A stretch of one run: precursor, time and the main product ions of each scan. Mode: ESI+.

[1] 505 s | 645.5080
strong (>30%): 645.513 594.458
medium (5-30%): 313.287 249.129 605.417 612.469 239.119 351.292 145.063 263.234 264.270 604.485 277.149 280.263 606.473 69.068 279.241 603.243 181.123 585.496 281.265 281.176 293.227 151.151 95.085 628.160 193.090 199.146

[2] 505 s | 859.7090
strong (>30%): 579.441 581.451
medium (5-30%): 582.445 582.470 580.432 209.156 129.089

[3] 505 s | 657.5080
strong (>30%): 657.507
medium (5-30%): 319.222 133.086 467.365 624.461
weak (<5%): 639.616 283.274 510.433 638.539 297.173 283.171 321.235 244.129 378.304 589.465 625.466 429.376 220.091 361.259 625.502 148.069 109.066 570.472 149.151 617.509 151.110 319.339 373.242

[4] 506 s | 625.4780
strong (>30%): 173.092 415.265 227.150 313.186 147.089 155.086 111.119 287.256 593.474 163.080 277.285 169.098 349.195 185.122 329.297 482.311 479.332 485.253 513.346 178.098 355.263 360.286 367.240 340.109 443.333 133.077 349.282 209.138

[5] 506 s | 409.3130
strong (>30%): 215.147 253.200 191.988 287.203 229.160
medium (5-30%): 287.222 280.227 173.134 187.110 300.242 364.194 83.088 135.114 245.235 201.049 145.079 187.148 254.202 271.169 107.051 336.140 269.206 149.101 172.085 175.109 261.823 81.070 190.108

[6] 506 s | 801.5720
strong (>30%): 521.308 522.306
medium (5-30%): 503.383 95.087 719.371 659.605 197.130 417.036 465.231 513.297 799.634 248.064 251.133 257.110 635.380 674.489 379.328 660.615 658.445 628.525 337.268 376.252 462.285 466.311 496.296 281.048 452.215 673.475

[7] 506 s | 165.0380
strong (>30%): 137.094 124.960 119.083 83.930
medium (5-30%): 124.951 122.073 126.958 110.107 153.082 95.093 83.049 122.958 125.041 136.976 152.065 138.103 125.956 152.055 64.939 97.943
weak (<5%): 147.026 124.094 84.938 84.928 67.936 142.963

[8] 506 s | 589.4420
strong (>30%): 145.064 277.160
medium (5-30%): 589.434 146.069 277.219 278.164 235.113 260.148
weak (<5%): 536.419 516.730 261.221 440.339 175.083 117.070 223.114 133.103 545.405 221.102 131.086 95.080 161.091 549.333 183.078 336.186 391.820

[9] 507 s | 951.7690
strong (>30%): 335.278 577.522 799.504 429.079 745.290 671.516 655.544 688.403 95.086 702.324 754.165 479.540 636.584 673.502 631.166 722.705 355.059 654.454 756.082 417.040 776.633 932.573 474.045 949.828 601.297 670.254 743.909 775.893

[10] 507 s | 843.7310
strong (>30%): 651.152 565.485 506.290 581.717 656.053 649.768 718.331 564.472 803.380 282.230 685.326 328.140 563.467 821.332 457.236 113.021 182.088 633.469 295.142 540.467 214.910 744.906 766.538 672.322 763.794 583.208 680.656 487.835

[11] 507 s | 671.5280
strong (>30%): 313.216 214.916 653.523 124.110 387.254 630.451 233.848 266.159 277.154 622.481 535.489 663.325
medium (5-30%): 145.103 405.850 653.477 654.549 512.351 631.490 621.484 232.893 503.910 596.318 658.684 561.765 389.700 492.707 496.994 407.212

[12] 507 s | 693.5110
strong (>30%): 693.507
weak (<5%): 214.918 653.467 126.028 654.469 449.248 678.024 207.090 306.899 650.352 513.532 654.395 329.152 420.785 532.762 553.208 659.954 645.046 512.342 663.517 684.106 423.198 564.002 672.681 689.594 586.185 529.635 468.195

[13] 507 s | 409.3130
strong (>30%): 319.194 310.808 369.193
medium (5-30%): 256.816 375.185 286.807 317.881 285.842 287.798 318.799 346.774 330.844 311.797 240.833 327.807 229.014 320.195 81.070 390.747 163.111 369.151 239.279 201.121 288.790 351.790 280.785 314.795 194.890

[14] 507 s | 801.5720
strong (>30%): 662.618 659.586 761.416 556.142 625.365 681.119 790.415 554.621 214.923 521.308 599.340 767.057 780.820 458.737 535.813 455.650 457.200 780.690 521.286 622.166 453.000 509.515 708.017 610.556 606.660 717.861 162.042 700.810

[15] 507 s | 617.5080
strong (>30%): 617.511
medium (5-30%): 390.403 481.177 452.729 484.711 602.034 489.693 605.807 161.045 342.304 395.061 349.832 570.923 557.603 331.081 411.152 599.498 340.155 192.079 603.275 610.300 135.119 477.161 492.732 488.704 446.693 302.200 600.500

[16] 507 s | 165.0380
strong (>30%): 124.957 83.930
medium (5-30%): 125.963 84.937 108.960 85.945 142.964 108.968 126.969 94.948 126.978 152.063
weak (<5%): 122.961 153.071 97.946 142.973 67.934 86.943 95.945 126.957 140.949 143.969

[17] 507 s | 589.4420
strong (>30%): 145.065
medium (5-30%): 558.415 589.448 277.151 277.164 183.082 199.846 279.173 159.079 559.416 375.732 558.387 235.112 293.188 146.067 584.308 438.162 416.379 276.153 453.687 194.057 509.315 489.734 310.186 530.406 491.762 157.039 497.063

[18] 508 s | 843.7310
strong (>30%): 783.599 696.513 611.467 816.166 702.654 530.094 649.489 661.907 262.925 671.469 694.828 509.355 476.571 793.340 689.279 605.855 696.111 550.162 669.698 657.569 813.099 721.003 688.146 625.150 647.646 658.978 784.234 674.680

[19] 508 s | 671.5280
strong (>30%): 545.656 508.352 282.277 161.055 628.709 580.110 551.641 474.896 154.040 544.574 564.963 430.200 630.388 523.721 524.766 488.705 510.652 280.213 634.654 248.862 510.611 571.325 653.630 524.633 504.259 508.152 508.564 590.542

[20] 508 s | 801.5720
strong (>30%): 599.186 407.467 659.575 638.688 801.581 631.683 666.672 526.286 660.574 661.609 717.805 644.585 449.160 548.097 503.730 385.855 614.938 621.604 422.016 493.868 465.242 628.560 527.939 786.511 466.864 635.037 531.259 642.040

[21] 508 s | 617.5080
strong (>30%): 617.513
medium (5-30%): 601.519 394.672 261.222 459.176 253.075 491.371 488.722 493.781 614.258 401.427 427.694 365.761 450.940 599.482 131.081 401.169 529.704 535.776 187.143 316.803 262.215 79.055 410.103 414.048 525.625 578.200 471.134

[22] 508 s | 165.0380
strong (>30%): 124.957 83.930
medium (5-30%): 125.962 142.967 108.961 84.936 85.945 126.971 94.947
weak (<5%): 67.935 113.967 85.929 127.052 139.075 126.949 97.948

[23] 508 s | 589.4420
strong (>30%): 145.067 277.157 434.712 279.229 558.412 427.659 441.946 436.195 559.420 557.415 512.624 272.847 533.364 574.408 491.734 163.857 573.413 223.151 455.972 403.747 557.395 359.789 243.806 435.732 484.733 308.164 81.073 469.299

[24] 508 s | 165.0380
strong (>30%): 124.956 83.930
medium (5-30%): 84.938 142.967 125.958 108.961 85.946 94.944 113.965 126.969 126.953 97.945 67.934 127.048 153.069
weak (<5%): 85.928 94.950 86.946 139.074 124.977 96.962 104.968 126.044

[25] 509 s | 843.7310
strong (>30%): 459.137 775.071 613.611 710.869 787.488 680.636 776.952 758.030 229.107 574.668 590.514 553.620 824.446 131.088 655.813 713.283 697.853 327.295 803.198 214.157 290.134 711.186 657.044 524.976 512.208
medium (5-30%): 405.783 592.920 677.635

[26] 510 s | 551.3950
strong (>30%): 277.160 533.403 249.128 278.166 283.169 239.143 534.411 279.168
medium (5-30%): 363.787 240.147 250.128 235.110 535.409 263.145 408.784 318.793 534.392 223.110 284.176 197.094 379.784 470.693 453.087 295.168 280.183 281.166 182.072 181.099

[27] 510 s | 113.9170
strong (>30%): 60.943

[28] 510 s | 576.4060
strong (>30%): 558.410 543.381 560.413 559.407 561.387 544.383 279.175
medium (5-30%): 363.793 277.160 453.786 249.131 248.123 261.132 278.163 559.429 363.775 515.392 227.144 561.421 353.212 562.385 233.103 301.125 514.422 264.153 279.187 318.790 457.714

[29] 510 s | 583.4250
strong (>30%): 277.159 309.182 295.165 249.159 249.129 565.420
medium (5-30%): 533.391 482.695 155.080 241.166 161.061 279.172 566.430 278.160 249.175 573.588 434.770 221.132 181.100 241.150 135.086 414.971 267.175 145.099 251.181 424.208 185.096 422.707

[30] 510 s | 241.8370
strong (>30%): 159.024 177.032 185.897 181.902 170.122
medium (5-30%): 167.883 144.865 162.916 201.050 201.074 206.887 223.073 173.011 162.881 167.928 140.869 203.918 168.035 157.932 195.123 189.019 133.948 203.901 174.139 199.927 137.960 185.917 157.985

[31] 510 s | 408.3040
strong (>30%): 283.202 335.161 282.200 368.227 327.214 251.182 173.096 281.189 283.224 170.007 329.168 266.100 121.098 151.994 368.987 155.983 369.205 325.253 327.243 310.798 113.967 249.167 141.957 173.136 328.904 350.830 240.081 307.679

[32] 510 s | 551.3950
strong (>30%): 453.789 534.409 279.174 239.144 363.789 277.158 416.721 551.391 283.169 408.775 408.794 453.090 295.169 457.827
medium (5-30%): 318.793 274.810 451.070 195.082 240.152 242.132 414.838 274.792 425.715 389.716 455.080 449.101 429.230 533.409

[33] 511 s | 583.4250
strong (>30%): 277.157 309.185 565.421 249.163 295.167 310.190 145.067 533.403
medium (5-30%): 386.198 161.058 402.234 441.699 241.168 249.131 293.155 278.162 279.180 221.135 565.443 194.106 386.181 223.108 567.435 185.096 535.398 458.025 143.089 281.153

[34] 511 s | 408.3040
strong (>30%): 368.239 335.166 318.790 246.864 325.148 310.806 393.321 368.401
medium (5-30%): 187.119 331.998 284.794 226.060 262.859 97.058 172.863 327.199 281.191 368.983 304.799 187.107 170.000 369.107 391.192 137.098 316.807 304.135 273.166 188.114

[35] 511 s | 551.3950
strong (>30%): 318.792 363.791 453.784 408.786 455.078 551.403
medium (5-30%): 277.162 319.798 449.660 334.787 406.787 379.793 222.102 279.174 427.082 261.011 451.797 534.404 364.786 461.985 283.171 405.296 361.785 455.558 501.105 470.685 410.322 450.120

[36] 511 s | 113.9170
strong (>30%): 56.584 60.085 90.049

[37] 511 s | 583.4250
strong (>30%): 249.162 277.159 309.182 145.064 249.124 207.120 241.156 295.166 565.412 279.170 281.183 505.401 533.403 565.435
medium (5-30%): 147.081 566.423 250.171 277.185 534.396 181.103 195.121 310.184 441.174 444.672 157.100 195.080 296.168 117.070

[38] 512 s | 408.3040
strong (>30%): 335.159 368.240 226.065 268.103 155.986 170.008 310.806 275.289 267.287 282.194 311.817 335.177 333.156 368.988 246.868 281.220 370.988 326.153 391.169 188.117 333.308 201.171 97.970 326.087 255.875 184.014 328.174 319.174

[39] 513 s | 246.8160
strong (>30%): 188.907 206.917 201.046
medium (5-30%): 132.973 160.911 167.009 189.025 207.965 164.905 144.865 208.027 173.049 190.930 188.021 209.010 208.931 143.080 141.954 197.026 97.971 201.059 157.002 65.040 167.861 175.994 172.861 206.975 145.877

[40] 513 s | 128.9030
strong (>30%): 113.964
medium (5-30%): 115.962 114.964 117.958 109.963
weak (<5%): 112.964 72.938

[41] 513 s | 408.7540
strong (>30%): 335.163 337.183 246.858 368.237 327.215 184.020 169.999 326.807 310.158 390.708 251.025 304.374 288.808 349.004 198.037 369.197 221.797 318.793 371.189 268.115 306.795 334.160 295.346 346.724 155.985 113.961 370.850 336.170

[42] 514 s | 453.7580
strong (>30%): 413.264
medium (5-30%): 414.268 413.244 274.798 315.177 318.786 330.129 246.853 370.968 289.778 327.800 255.077 282.803 213.901 281.797 413.197 263.865 414.491 335.181 299.170 414.172 446.028 323.769 293.244 322.273 440.868 370.990 327.318

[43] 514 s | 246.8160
strong (>30%): 188.908 206.917
medium (5-30%): 144.919 197.032 188.024 201.048 132.974 189.907 189.864 202.044 167.850 190.922 129.878 205.909 207.054 208.004 167.863 193.019 209.135 113.965 185.054 186.894 195.121 207.039 152.991 185.020 135.999 144.872

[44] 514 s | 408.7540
strong (>30%): 335.169 327.209 370.992 318.795 333.145 328.161 226.065 302.794 184.019 212.056 341.882 268.113 310.163 246.851 293.808 301.796 369.116 141.959 314.802 368.245 326.894 320.069 281.189
medium (5-30%): 369.217 198.032 299.175 283.785 326.152

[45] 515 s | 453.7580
strong (>30%): 413.262
medium (5-30%): 414.263 413.379 350.770 373.006 281.799 326.774 328.803 370.850 371.800 370.969 271.793 318.787 337.178 363.024 274.796 337.199 332.757 321.799 371.331 217.852 370.990 295.011 301.144 319.791 370.037 294.995 272.756

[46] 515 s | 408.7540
strong (>30%): 318.790 335.155 246.863 240.073 370.854 218.872 370.980 172.864 164.042 337.181 368.249 326.144 324.133 254.095 328.867 141.969 328.157 184.014 336.170
medium (5-30%): 241.080 327.221 295.857 281.119 272.311 279.319 328.782 284.786 170.006

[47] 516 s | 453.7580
strong (>30%): 413.266
medium (5-30%): 414.273 370.984 301.140 240.821 326.799 318.795 281.803 413.385 315.815 237.811 411.210 246.863 326.782 371.803 328.797 148.001 326.765 334.164 368.285 371.780 348.760 413.036 328.912 321.247 324.788 280.867 217.853

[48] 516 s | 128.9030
strong (>30%): 113.965 113.974

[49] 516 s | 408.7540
strong (>30%): 335.166 170.003 326.147 241.803 318.794 84.959 368.242 246.867 155.986 369.184 334.787 226.070 370.851 240.079 254.086 199.869 336.160 336.176 170.867 274.798 285.915 327.105 315.801 327.216 310.813 218.869 282.824 320.792

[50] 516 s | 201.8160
strong (>30%): 121.972 96.960 163.041 80.944 143.955 180.069 97.969 189.119 159.117 146.055 122.967 121.958 145.951 160.995 79.946 162.053 189.996 120.975 118.943 159.960 163.995 134.898 157.114 163.083
medium (5-30%): 121.103 160.877 99.961 162.897

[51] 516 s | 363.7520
strong (>30%): 229.856 318.791 262.328 281.117 270.887 230.864 291.807 283.887 141.955
medium (5-30%): 227.867 259.832 279.026 281.132 222.249 229.867 180.867 256.802 361.798 290.803 325.147 172.865 209.870 325.064 283.090 284.104 318.093 252.822 207.013

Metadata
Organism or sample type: Lecanicillium psalliotae
MS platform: Xevo TQ MS
Study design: Pure cultures of the hyperparasitic fungus Lecanicillium psalliotae were grown on different solid substrates (oats, brown rice, white rice, coffee) to compare their metabolite profiles. Runs include blanks and a pooled QC.
This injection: strain: H35; medium: coffee
Project: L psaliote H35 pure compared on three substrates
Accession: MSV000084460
